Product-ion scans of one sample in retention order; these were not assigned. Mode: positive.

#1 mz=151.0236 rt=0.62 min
66.019 ... 409
67.018 ... 53
68.013 ... 86
68.981 ... 999
69.983 ... 116
70.979 ... 69
82.013 ... 155
86.993 ... 274
88.992 ... 61
96.987 ... 119
100.023 ... 33
110.007 ... 608
111.010 ... 62
112.005 ... 85
128.017 ... 201

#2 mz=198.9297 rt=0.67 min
56.992 ... 63
66.020 ... 93
68.980 ... 125
84.959 ... 999
96.962 ... 51
108.961 ... 56
110.011 ... 144
112.007 ... 84
112.063 ... 52
124.938 ... 80
128.020 ... 78
142.957 ... 45

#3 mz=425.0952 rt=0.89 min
99.057 ... 60
119.032 ... 50
127.070 ... 50
137.062 ... 69
145.060 ... 107
159.052 ... 54
177.057 ... 74
199.145 ... 52
203.051 ... 51
208.070 ... 59
227.048 ... 122
228.056 ... 55
233.103 ... 185
271.032 ... 86
272.045 ... 52
273.023 ... 52
305.096 ... 78
315.136 ... 51
339.105 ... 146
340.108 ... 50
379.091 ... 55
381.116 ... 466
382.128 ... 193
423.239 ... 60
425.101 ... 999

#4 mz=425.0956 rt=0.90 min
120.081 ... 90
145.055 ... 195
145.090 ... 93
156.091 ... 99
159.044 ... 104
165.098 ... 108
177.046 ... 108
227.055 ... 190
233.107 ... 148
259.082 ... 99
271.039 ... 290
339.112 ... 316
363.111 ... 108
378.152 ... 102
381.114 ... 999
381.291 ... 97
382.126 ... 197

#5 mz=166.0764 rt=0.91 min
77.037 ... 89
78.040 ... 26
79.054 ... 102
91.053 ... 71
93.070 ... 76
103.054 ... 454
104.057 ... 49
107.049 ... 64
118.063 ... 32
120.081 ... 999
121.081 ... 96
121.103 ... 42

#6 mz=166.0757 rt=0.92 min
77.039 ... 152
79.053 ... 128
80.060 ... 35
81.031 ... 44
81.069 ... 35
91.056 ... 86
93.070 ... 126
103.055 ... 706
104.058 ... 40
105.041 ... 46
107.048 ... 41
120.080 ... 999
121.031 ... 45
121.082 ... 88

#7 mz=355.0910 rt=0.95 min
77.043 ... 23
85.027 ... 32
107.055 ... 30
135.042 ... 52
145.029 ... 101
163.039 ... 999
164.042 ... 111
207.054 ... 22

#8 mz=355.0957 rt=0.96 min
89.037 ... 34
117.033 ... 29
134.953 ... 24
135.047 ... 38
137.058 ... 20
145.027 ... 117
163.039 ... 999
164.044 ... 108

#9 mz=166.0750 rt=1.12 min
65.039 ... 65
77.038 ... 134
79.056 ... 182
93.094 ... 51
103.054 ... 586
104.056 ... 55
107.049 ... 68
120.080 ... 999
121.081 ... 77

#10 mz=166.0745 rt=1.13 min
77.038 ... 51
79.054 ... 106
91.055 ... 68
93.068 ... 134
103.055 ... 498
110.989 ... 60
120.081 ... 999
121.082 ... 65

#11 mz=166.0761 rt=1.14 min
74.029 ... 48
77.038 ... 91
79.054 ... 120
84.958 ... 66
91.054 ... 92
93.070 ... 84
103.053 ... 515
104.061 ... 105
107.050 ... 60
108.049 ... 43
120.080 ... 999
121.087 ... 121
131.018 ... 45

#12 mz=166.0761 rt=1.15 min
77.037 ... 86
79.051 ... 67
91.055 ... 102
93.070 ... 104
93.091 ... 42
103.054 ... 428
104.059 ... 38
109.040 ... 35
120.080 ... 999
121.083 ... 103

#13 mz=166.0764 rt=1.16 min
77.039 ... 194
78.044 ... 32
79.056 ... 91
91.055 ... 41
93.069 ... 107
103.053 ... 422
104.054 ... 78
107.050 ... 117
120.081 ... 999
121.081 ... 58
164.062 ... 42

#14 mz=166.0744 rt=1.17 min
77.038 ... 90
78.037 ... 38
79.053 ... 90
81.033 ... 34
91.054 ... 72
93.068 ... 114
103.054 ... 646
104.057 ... 47
107.074 ... 41
120.080 ... 999
121.081 ... 113

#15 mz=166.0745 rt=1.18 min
77.041 ... 98
78.043 ... 40
79.055 ... 56
93.068 ... 125
103.053 ... 708
104.055 ... 73
107.051 ... 73
119.092 ... 69
120.079 ... 999
121.081 ... 58

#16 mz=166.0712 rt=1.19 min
79.052 ... 126
81.038 ... 50
91.053 ... 82
93.068 ... 130
95.046 ... 56
103.054 ... 509
104.057 ... 87
107.054 ... 58
120.082 ... 999
121.083 ... 115

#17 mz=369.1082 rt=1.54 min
145.028 ... 229
145.090 ... 39
146.037 ... 20
149.052 ... 22
153.136 ... 26
177.054 ... 999
177.134 ... 20
178.061 ... 112
195.059 ... 21

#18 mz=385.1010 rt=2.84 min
73.027 ... 48
85.028 ... 99
95.082 ... 58
97.026 ... 51
97.046 ... 46
123.082 ... 72
127.042 ... 102
137.059 ... 999
138.062 ... 108
145.047 ... 55
149.095 ... 73
159.026 ... 71
207.080 ... 52
231.066 ... 60

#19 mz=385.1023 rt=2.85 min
85.026 ... 114
105.017 ... 54
109.028 ... 70
123.077 ... 73
127.043 ... 128
137.058 ... 999
138.063 ... 78
161.133 ... 42
207.131 ... 47
245.066 ... 45

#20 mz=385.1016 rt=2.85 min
85.027 ... 78
87.006 ... 55
105.022 ... 57
109.027 ... 131
123.079 ... 51
127.035 ... 170
137.059 ... 999
138.060 ... 91
145.047 ... 76
159.032 ... 76
207.060 ... 77
207.138 ... 56
231.075 ... 49

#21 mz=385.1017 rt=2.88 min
69.033 ... 73
85.029 ... 113
87.006 ... 88
95.091 ... 60
97.027 ... 86
109.031 ... 73
123.080 ... 73
127.038 ... 141
137.060 ... 999
138.062 ... 194
145.051 ... 78
146.050 ... 41
147.027 ... 43
159.029 ... 99
207.058 ... 43
207.137 ... 83
231.051 ... 41
238.246 ... 39

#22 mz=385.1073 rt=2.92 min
71.047 ... 50
85.027 ... 118
87.005 ... 48
95.080 ... 70
127.040 ... 93
135.123 ... 46
137.059 ... 999
138.062 ... 120
145.048 ... 46
147.101 ... 32
159.029 ... 118
175.033 ... 61
177.057 ... 31
207.064 ... 53

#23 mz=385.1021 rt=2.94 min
73.027 ... 31
81.036 ... 35
82.074 ... 23
85.029 ... 93
87.008 ... 66
95.085 ... 33
97.031 ... 26
99.046 ... 60
105.019 ... 34
109.027 ... 57
123.083 ... 39
127.038 ... 134
137.059 ... 999
138.061 ... 140
145.078 ... 45
149.098 ... 40
159.030 ... 36

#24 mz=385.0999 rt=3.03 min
69.030 ... 30
81.066 ... 26
85.028 ... 111
87.007 ... 52
97.028 ... 42
98.037 ... 23
99.043 ... 26
105.030 ... 38
109.028 ... 25
127.038 ... 108
129.010 ... 28
137.059 ... 999
138.059 ... 107
145.052 ... 32
147.054 ... 31
149.110 ... 27
159.028 ... 46
207.132 ... 33

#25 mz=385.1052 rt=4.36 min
81.042 ... 58
85.029 ... 96
87.018 ... 80
97.027 ... 54
105.020 ... 63
107.116 ... 40
109.026 ... 48
127.037 ... 125
137.059 ... 999
138.068 ... 51
159.028 ... 39
163.038 ... 125
175.037 ... 98
205.091 ... 52
207.067 ... 167

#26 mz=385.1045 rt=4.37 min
85.028 ... 208
97.028 ... 45
99.049 ... 69
105.017 ... 107
109.028 ... 90
127.039 ... 114
137.059 ... 999
138.062 ... 111
138.091 ... 55
163.039 ... 243
205.139 ... 51
207.062 ... 131
247.052 ... 52

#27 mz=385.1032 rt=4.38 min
69.038 ... 44
85.033 ... 46
87.011 ... 91
99.045 ... 54
105.016 ... 56
109.031 ... 60
127.039 ... 94
137.060 ... 999
138.062 ... 88
145.048 ... 47
159.030 ... 43
163.035 ... 166
164.043 ... 72
175.034 ... 39
207.063 ... 198
223.127 ... 59

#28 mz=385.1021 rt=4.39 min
81.030 ... 35
85.028 ... 83
87.010 ... 36
91.038 ... 36
97.029 ... 82
99.050 ... 36
105.017 ... 77
109.031 ... 48
127.038 ... 148
128.040 ... 36
137.060 ... 999
138.063 ... 65
145.053 ... 49
159.032 ... 123
163.040 ... 68
175.044 ... 51
177.047 ... 34
207.066 ... 79
223.133 ... 42
231.077 ... 38
383.082 ... 37

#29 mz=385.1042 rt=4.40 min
83.018 ... 49
85.028 ... 93
87.007 ... 40
97.031 ... 40
99.042 ... 34
105.016 ... 80
109.029 ... 59
127.039 ... 168
137.060 ... 999
138.064 ... 124
145.054 ... 38
159.028 ... 79
163.039 ... 163
175.038 ... 49
177.052 ... 46
189.123 ... 47
207.060 ... 79
239.107 ... 49

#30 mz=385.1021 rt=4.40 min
81.034 ... 71
81.068 ... 29
85.027 ... 128
86.045 ... 40
87.004 ... 30
97.031 ... 57
99.041 ... 56
105.016 ... 75
109.028 ... 51
127.038 ... 107
137.059 ... 999
138.062 ... 94
145.050 ... 34
163.041 ... 120
164.046 ... 32
169.122 ... 30
175.042 ... 30
207.070 ... 76

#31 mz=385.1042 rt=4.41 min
85.030 ... 84
86.036 ... 26
97.028 ... 44
99.042 ... 66
105.018 ... 35
109.027 ... 82
123.114 ... 26
127.040 ... 117
137.060 ... 999
138.064 ... 66
145.046 ... 40
149.104 ... 32
159.033 ... 30
163.038 ... 143
207.065 ... 76
223.133 ... 32

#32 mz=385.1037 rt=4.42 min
69.034 ... 53
81.031 ... 66
85.028 ... 138
87.004 ... 48
97.031 ... 72
99.045 ... 39
105.015 ... 30
109.027 ... 101
119.083 ... 30
127.039 ... 130
137.059 ... 999
138.064 ... 94
145.052 ... 80
147.027 ... 27
159.029 ... 70
163.038 ... 119
165.043 ... 30
189.051 ... 39
207.067 ... 56
207.138 ... 35

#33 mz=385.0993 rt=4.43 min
69.033 ... 43
81.030 ... 32
85.031 ... 75
97.028 ... 24
99.043 ... 49
105.017 ... 37
109.030 ... 27
110.037 ... 24
127.037 ... 145
129.018 ... 31
137.060 ... 999
138.066 ... 91
139.060 ... 21
145.048 ... 51
149.094 ... 35
159.027 ... 78
163.038 ... 112
163.096 ... 23
164.046 ... 21
207.066 ... 55
231.044 ... 34

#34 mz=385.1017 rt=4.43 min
72.045 ... 23
73.030 ... 27
81.035 ... 38
85.028 ... 151
87.009 ... 56
97.029 ... 50
99.043 ... 48
105.014 ... 30
109.028 ... 94
111.069 ... 22
127.037 ... 164
137.060 ... 999
138.063 ... 85
139.071 ... 22
145.050 ... 73
159.028 ... 84
163.045 ... 93
164.037 ... 24
175.040 ... 32
207.062 ... 77

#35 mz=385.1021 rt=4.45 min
69.033 ... 37
85.028 ... 90
87.007 ... 30
97.028 ... 30
99.043 ... 33
105.019 ... 39
109.031 ... 62
127.038 ... 134
137.060 ... 999
138.064 ... 145
145.050 ... 28
159.028 ... 89
163.036 ... 30
207.069 ... 29

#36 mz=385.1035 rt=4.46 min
69.034 ... 23
73.027 ... 32
81.032 ... 30
85.028 ... 108
87.007 ... 30
97.028 ... 50
99.042 ... 22
105.017 ... 76
109.027 ... 43
127.039 ... 117
129.016 ... 29
137.060 ... 999
138.065 ... 125
145.049 ... 31
159.029 ... 64
163.039 ... 26
164.041 ... 23
175.039 ... 33
207.064 ... 54

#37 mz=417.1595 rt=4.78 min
93.068 ... 102
97.032 ... 40
113.021 ... 66
121.099 ... 65
141.018 ... 107
149.096 ... 999
150.098 ... 133
167.108 ... 31
241.145 ... 58

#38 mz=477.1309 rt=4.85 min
85.029 ... 43
97.034 ... 42
127.043 ... 42
145.028 ... 36
161.076 ... 40
163.038 ... 999
164.039 ... 152
215.084 ... 52
325.091 ... 185

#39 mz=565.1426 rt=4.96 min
337.066 ... 280
355.081 ... 231
379.080 ... 464
391.077 ... 175
397.094 ... 612
409.090 ... 781
410.093 ... 252
415.102 ... 213
427.103 ... 872
428.102 ... 177
439.102 ... 253
445.113 ... 566
446.127 ... 200
451.099 ... 236
457.110 ... 421
458.121 ... 189
469.104 ... 533
470.121 ... 194
481.116 ... 383
482.113 ... 179
493.109 ... 294
499.126 ... 548
511.119 ... 767
512.121 ... 302
529.134 ... 999
530.138 ... 281
547.145 ... 660
548.151 ... 190

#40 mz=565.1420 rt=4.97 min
325.071 ... 216
379.081 ... 425
391.078 ... 287
397.096 ... 437
409.094 ... 819
415.099 ... 214
421.099 ... 149
427.103 ... 999
428.100 ... 267
439.097 ... 250
445.112 ... 490
451.099 ... 265
457.117 ... 421
458.111 ... 144
469.111 ... 679
470.117 ... 196
481.114 ... 274
482.106 ... 195
493.112 ... 279
499.124 ... 458
500.128 ... 153
500.167 ... 148
511.125 ... 881
512.127 ... 211
529.132 ... 969
530.137 ... 241
547.142 ... 764
548.145 ... 164

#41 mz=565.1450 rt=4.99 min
325.070 ... 190
337.070 ... 218
355.084 ... 199
379.083 ... 527
391.076 ... 221
397.090 ... 438
409.094 ... 839
410.098 ... 268
415.104 ... 160
421.098 ... 164
427.104 ... 999
428.099 ... 286
439.100 ... 242
445.114 ... 595
451.105 ... 285
457.112 ... 506
458.118 ... 150
469.110 ... 465
475.113 ... 192
481.115 ... 419
493.112 ... 322
499.125 ... 557
500.136 ... 195
511.123 ... 950
512.126 ... 343
529.133 ... 762
530.139 ... 276
547.144 ... 689

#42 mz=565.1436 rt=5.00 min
325.068 ... 229
337.066 ... 139
355.089 ... 182
379.085 ... 332
391.080 ... 169
397.092 ... 407
409.093 ... 777
410.093 ... 267
415.092 ... 234
427.101 ... 999
428.105 ... 273
445.113 ... 495
451.105 ... 209
457.109 ... 451
469.116 ... 412
470.116 ... 170
475.105 ... 166
481.112 ... 376
493.114 ... 276
494.105 ... 147
499.124 ... 493
500.124 ... 158
511.120 ... 759
512.127 ... 199
529.134 ... 818
530.136 ... 262
547.142 ... 622
548.142 ... 201

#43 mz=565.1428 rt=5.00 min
325.072 ... 221
337.066 ... 145
379.082 ... 511
391.085 ... 152
397.092 ... 251
409.091 ... 801
410.096 ... 194
415.101 ... 191
427.102 ... 999
428.108 ... 303
439.099 ... 182
445.109 ... 527
451.102 ... 230
457.110 ... 380
458.117 ... 167
469.114 ... 463
470.118 ... 143
475.116 ... 166
481.113 ... 413
493.118 ... 307
499.122 ... 427
511.124 ... 863
512.132 ... 205
529.134 ... 833
530.139 ... 269
547.143 ... 668
548.145 ... 193
565.151 ... 179

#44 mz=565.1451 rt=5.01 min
325.072 ... 207
337.077 ... 170
379.079 ... 437
391.079 ... 271
397.090 ... 334
409.093 ... 867
410.094 ... 247
415.101 ... 182
427.101 ... 999
428.103 ... 346
439.103 ... 212
445.111 ... 474
446.111 ... 163
451.101 ... 179
457.108 ... 455
458.117 ... 153
469.111 ... 475
475.114 ... 186
481.116 ... 341
493.115 ... 263
499.125 ... 500
511.120 ... 829
512.131 ... 238
529.134 ... 788
530.132 ... 284
547.141 ... 584
548.140 ... 182
565.151 ... 176

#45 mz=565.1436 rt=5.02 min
325.069 ... 178
379.079 ... 471
380.081 ... 119
391.078 ... 218
397.093 ... 196
409.093 ... 877
410.096 ... 231
415.099 ... 139
427.100 ... 999
428.104 ... 248
433.092 ... 148
439.100 ... 185
445.111 ... 359
451.108 ... 152
457.114 ... 354
469.110 ... 310
475.104 ... 223
481.111 ... 373
482.111 ... 113
493.112 ... 233
499.117 ... 525
500.127 ... 155
511.124 ... 875
512.127 ... 231
529.131 ... 824
530.144 ... 228
547.143 ... 448
548.148 ... 124

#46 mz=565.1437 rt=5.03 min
325.073 ... 121
337.068 ... 125
379.078 ... 336
391.082 ... 256
397.089 ... 320
409.091 ... 631
410.091 ... 232
421.095 ... 93
427.103 ... 999
428.106 ... 250
439.099 ... 109
445.115 ... 294
451.105 ... 106
457.117 ... 353
469.112 ... 273
475.128 ... 195
481.117 ... 332
482.117 ... 95
493.116 ... 263
499.125 ... 337
500.129 ... 179
511.124 ... 724
512.125 ... 219
529.135 ... 650
530.136 ... 165
547.143 ... 467
548.146 ... 172
565.151 ... 122

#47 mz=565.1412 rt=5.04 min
325.067 ... 182
337.072 ... 167
355.083 ... 156
379.085 ... 366
380.094 ... 139
391.079 ... 197
397.094 ... 290
409.092 ... 867
410.092 ... 205
415.107 ... 129
427.104 ... 999
428.106 ... 214
445.109 ... 316
446.116 ... 131
451.106 ... 126
457.114 ... 385
469.115 ... 332
475.116 ... 239
481.110 ... 388
482.122 ... 182
493.116 ... 213
499.123 ... 396
500.124 ... 176
511.122 ... 846
512.128 ... 236
529.135 ... 814
530.141 ... 325
547.142 ... 430

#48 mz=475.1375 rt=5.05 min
95.084 ... 46
123.082 ... 32
139.107 ... 30
149.098 ... 31
163.038 ... 58
175.039 ... 134
176.036 ... 59
177.058 ... 70
185.076 ... 34
207.064 ... 999
207.132 ... 82
208.066 ... 106
438.098 ... 35

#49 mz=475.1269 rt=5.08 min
95.090 ... 39
135.140 ... 38
136.133 ... 38
149.102 ... 40
163.039 ... 70
175.037 ... 171
176.040 ... 72
191.145 ... 40
207.067 ... 999
208.067 ... 107
243.093 ... 39
265.088 ... 42
298.118 ... 38

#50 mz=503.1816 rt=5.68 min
85.027 ... 61
109.028 ... 69
137.059 ... 999
138.064 ... 76
147.074 ... 37
149.059 ... 79
161.059 ... 214
162.065 ... 45
175.076 ... 359
176.074 ... 55
177.057 ... 78
179.070 ... 79
187.079 ... 144
199.075 ... 79
247.072 ... 42
251.108 ... 137
252.105 ... 50
279.099 ... 280
280.110 ... 71
291.097 ... 117
292.108 ... 80
293.096 ... 61
295.135 ... 84
311.129 ... 524
312.125 ... 130
312.205 ... 37
323.133 ... 180
324.126 ... 54

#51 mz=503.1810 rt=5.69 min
85.028 ... 103
127.046 ... 44
131.068 ... 36
137.060 ... 999
138.060 ... 99
161.058 ... 283
162.063 ... 63
175.076 ... 400
176.085 ... 43
177.066 ... 35
179.087 ... 34
187.077 ... 96
199.081 ... 56
217.084 ... 37
251.108 ... 98
263.106 ... 59
279.102 ... 166
280.103 ... 75
291.099 ... 105
292.112 ... 58
295.125 ... 35
296.109 ... 42
311.125 ... 579
312.136 ... 130
323.133 ... 190
324.134 ... 53
341.133 ... 53
372.230 ... 33

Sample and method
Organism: Eremophila alternifolia
Acquired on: micrOTOF-Q II
Material: leaf extract
Setting: eremean
Phylogenetic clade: ag
Project: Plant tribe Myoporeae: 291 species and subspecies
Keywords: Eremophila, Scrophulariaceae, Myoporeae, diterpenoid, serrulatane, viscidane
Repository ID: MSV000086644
